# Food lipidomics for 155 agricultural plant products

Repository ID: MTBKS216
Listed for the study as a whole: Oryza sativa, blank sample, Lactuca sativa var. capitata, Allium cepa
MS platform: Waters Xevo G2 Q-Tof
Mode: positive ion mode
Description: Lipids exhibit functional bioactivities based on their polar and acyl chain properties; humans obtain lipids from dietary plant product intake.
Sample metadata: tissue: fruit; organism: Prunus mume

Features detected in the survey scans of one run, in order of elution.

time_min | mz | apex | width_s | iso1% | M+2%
6.62 | 863.762 | 5.2e2 | 3 | - | -
6.62 | 409.388 | 5.0e2 | 4 | - | -
6.62 | 290.283 | 3.5e2 | 4 | - | -
6.62 | 724.640 | 3.3e2 | 2 | - | -
6.62 | 1032.808 | 1.1e3 | 5 | - | -
6.62 | 188.960 | 1.1e3 | 12 | - | -
6.62 | 575.501 | 4.0e2 | 3 | - | -
6.62 | 840.662 | 3.5e2 | 4 | - | -
6.63 | 429.321 | 7.5e2 | 4 | - | -
6.63 | 896.705 | 5.4e2 | 2 | - | -
6.63 | 864.743 | 4.3e2 | 3 | - | -
6.63 | 903.778 | 4.3e2 | 2 | - | -
6.63 | 718.616 | 3.7e2 | 4 | - | -
6.64 | 1078.828 | 1.0e3 | 4 | - | -
6.64 | 169.134 | 7.7e2 | 24 | - | -
6.64 | 869.698 | 6.6e2 | 3 | - | -
6.64 | 738.702 | 3.3e2 | 3 | - | -
6.65 | 397.381 | 1.3e3 | 5 | 29 | -
6.66 | 863.727 | 6.3e2 | 4 | - | -
6.66 | 689.497 | 5.0e2 | 5 | - | -
6.67 | 273.264 | 3.4e2 | 2 | - | -
6.67 | 712.494 | 5.3e2 | 2 | - | -
6.67 | 902.775 | 4.9e2 | 5 | - | -
6.67 | 710.474 | 4.8e2 | 4 | - | -
6.67 | 930.775 | 4.8e2 | 4 | - | -
6.67 | 155.116 | 4.0e2 | 2 | - | -
6.67 | 716.532 | 3.7e2 | 1 | - | -
6.67 | 708.632 | 3.5e2 | 4 | - | -
6.68 | 190.958 | 1.1e3 | 20 | - | -
6.68 | 149.929 | 9.7e2 | 2 | - | -
6.68 | 889.783 | 5.4e2 | 4 | - | -
6.68 | 546.518 | 4.0e2 | 2 | - | -
6.68 | 171.147 | 3.8e2 | 2 | - | -
6.68 | 693.458 | 3.5e2 | 2 | - | -
6.68 | 1058.816 | 7.1e2 | 3 | 49 | -
6.68 | 279.162 | 6.6e2 | 4 | - | -
6.68 | 698.648 | 6.1e2 | 1 | - | -
6.68 | 881.652 | 5.7e2 | 5 | - | -
6.68 | 925.730 | 4.9e2 | 2 | 35 | -
6.69 | 572.535 | 7.9e2 | 2 | - | -
